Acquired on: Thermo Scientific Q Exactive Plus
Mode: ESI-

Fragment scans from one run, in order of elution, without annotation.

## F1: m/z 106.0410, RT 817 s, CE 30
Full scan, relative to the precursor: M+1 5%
52.140 = 88%
55.792 = 91%
56.987 = 86%
57.805 = 100%
70.034 = 97%
70.624 = 99%
76.625 = 94%
92.459 = 97%
103.821 = 94%

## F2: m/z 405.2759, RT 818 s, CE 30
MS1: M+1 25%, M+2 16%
56.996 = 32%
84.009 = 100%
121.919 = 29%
124.001 = 48%
165.942 = 27%
191.011 = 23%
305.109 = 28%
328.014 = 28%

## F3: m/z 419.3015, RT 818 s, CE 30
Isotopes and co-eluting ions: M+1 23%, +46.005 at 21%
78.959 = 52%
110.985 = 72%
154.897 = 27%
167.011 = 27%
283.264 = 100%

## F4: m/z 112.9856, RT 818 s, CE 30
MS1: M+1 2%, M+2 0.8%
51.765 = 66%
53.355 = 63%
58.968 = 56%
70.323 = 100%
74.609 = 53%
89.556 = 52%
99.761 = 60%

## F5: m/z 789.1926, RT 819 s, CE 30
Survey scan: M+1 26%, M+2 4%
67.989 = 36%
67.993 = 90%
123.931 = 17%
139.105 = 16%
252.903 = 17%
339.795 = 17%
445.272 = 21%
537.090 = 26%
569.608 = 20%
592.243 = 18%
670.022 = 19%
705.850 = 19%
769.195 = 23%
772.670 = 27%
789.191 = 100%

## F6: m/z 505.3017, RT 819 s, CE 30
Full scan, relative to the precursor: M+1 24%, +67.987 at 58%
71.014 = 9%
75.008 = 6%
85.029 = 12%
87.008 = 4%
89.025 = 4%
95.014 = 5%
99.008 = 12%
111.008 = 6%
113.024 = 21%
152.817 = 4%
192.908 = 4%
249.060 = 13%
255.233 = 61%
449.941 = 5%
461.326 = 15%
505.296 = 100%

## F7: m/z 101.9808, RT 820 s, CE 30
52.153 = 100%
60.944 = 81%
63.446 = 73%
70.058 = 81%

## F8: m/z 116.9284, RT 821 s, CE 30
57.269 = 14%
61.821 = 14%
68.136 = 100%
87.638 = 15%
97.435 = 14%
97.441 = 49%
102.609 = 16%
110.023 = 15%

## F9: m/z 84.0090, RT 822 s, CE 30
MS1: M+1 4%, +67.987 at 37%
60.808 = 11%
67.895 = 100%
75.822 = 11%
79.415 = 13%

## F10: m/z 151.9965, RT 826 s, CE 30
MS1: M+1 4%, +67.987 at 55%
60.736 = 53%
70.267 = 55%
84.990 = 100%
91.302 = 40%
91.948 = 42%
93.531 = 44%
94.522 = 38%
94.627 = 46%
107.128 = 40%

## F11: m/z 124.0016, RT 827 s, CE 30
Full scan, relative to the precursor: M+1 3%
64.869 = 25%
67.734 = 30%
68.590 = 100%
96.966 = 28%
97.437 = 51%
97.443 = 42%

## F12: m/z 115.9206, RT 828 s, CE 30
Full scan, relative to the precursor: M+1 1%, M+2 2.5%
69.701 = 55%
70.455 = 100%
85.476 = 67%
90.877 = 66%
104.988 = 63%

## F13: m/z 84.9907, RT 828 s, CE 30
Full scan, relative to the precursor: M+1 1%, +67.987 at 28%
56.150 = 18%
63.731 = 15%
68.068 = 100%
78.890 = 17%
80.343 = 16%

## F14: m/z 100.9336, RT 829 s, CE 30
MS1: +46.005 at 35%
58.839 = 100%
84.036 = 94%

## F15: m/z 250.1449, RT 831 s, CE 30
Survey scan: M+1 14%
250.091 = 1%
250.145 = 100%
250.199 = 1%

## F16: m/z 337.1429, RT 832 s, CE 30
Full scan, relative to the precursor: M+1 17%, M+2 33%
63.733 = 87%
75.601 = 85%
81.757 = 100%
86.998 = 93%
96.680 = 91%
182.192 = 95%

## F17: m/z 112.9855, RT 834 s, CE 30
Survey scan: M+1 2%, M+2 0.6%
52.068 = 100%
59.834 = 95%
70.107 = 94%
77.594 = 88%
91.709 = 90%

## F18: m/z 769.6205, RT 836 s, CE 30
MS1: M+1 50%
299.259 = 29%
300.262 = 3%
425.342 = 5%
469.332 = 100%
470.335 = 16%

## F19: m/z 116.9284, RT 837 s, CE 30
68.016 = 100%
68.020 = 29%
108.113 = 17%
113.137 = 17%

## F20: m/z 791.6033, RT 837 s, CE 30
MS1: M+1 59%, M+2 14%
61.044 = 3%
68.933 = 3%
90.123 = 3%
299.259 = 27%
300.264 = 4%
308.254 = 3%
385.844 = 4%
425.345 = 8%
426.349 = 5%
469.332 = 100%
470.337 = 19%
612.819 = 3%
772.785 = 3%
791.603 = 70%

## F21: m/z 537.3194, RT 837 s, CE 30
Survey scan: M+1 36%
68.054 = 3%
133.905 = 3%
166.018 = 3%
171.154 = 3%
255.232 = 18%
425.344 = 9%
469.332 = 100%
470.335 = 12%
491.326 = 4%
533.994 = 3%
537.320 = 89%

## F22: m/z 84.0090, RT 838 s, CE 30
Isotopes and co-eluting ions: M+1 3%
53.523 = 94%
57.590 = 83%
59.246 = 91%
64.665 = 100%

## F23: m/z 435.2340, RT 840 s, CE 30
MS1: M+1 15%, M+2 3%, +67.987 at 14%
68.059 = 25%
104.878 = 3%
112.986 = 90%
299.259 = 100%
300.262 = 5%
367.247 = 85%
389.275 = 4%

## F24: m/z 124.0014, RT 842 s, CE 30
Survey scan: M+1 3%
69.635 = 83%
97.441 = 100%
121.598 = 97%

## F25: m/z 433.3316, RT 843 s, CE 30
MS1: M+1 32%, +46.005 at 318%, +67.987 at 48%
78.959 = 2%
433.332 = 100%

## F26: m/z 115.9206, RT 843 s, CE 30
61.207 = 88%
71.131 = 100%
75.619 = 84%
98.990 = 98%
104.057 = 88%

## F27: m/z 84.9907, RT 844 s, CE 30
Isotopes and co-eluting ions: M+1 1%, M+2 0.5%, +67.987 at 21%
66.172 = 53%
70.454 = 100%

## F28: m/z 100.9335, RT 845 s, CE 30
54.561 = 99%
55.501 = 89%
70.167 = 97%
77.181 = 100%

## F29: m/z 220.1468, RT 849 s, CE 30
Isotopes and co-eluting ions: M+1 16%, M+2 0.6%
84.991 = 3%
205.123 = 8%
220.147 = 100%

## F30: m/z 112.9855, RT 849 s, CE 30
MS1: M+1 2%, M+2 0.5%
50.154 = 79%
55.869 = 72%
60.689 = 84%
63.177 = 73%
78.410 = 80%
86.054 = 100%
94.116 = 74%
95.422 = 76%
97.441 = 85%
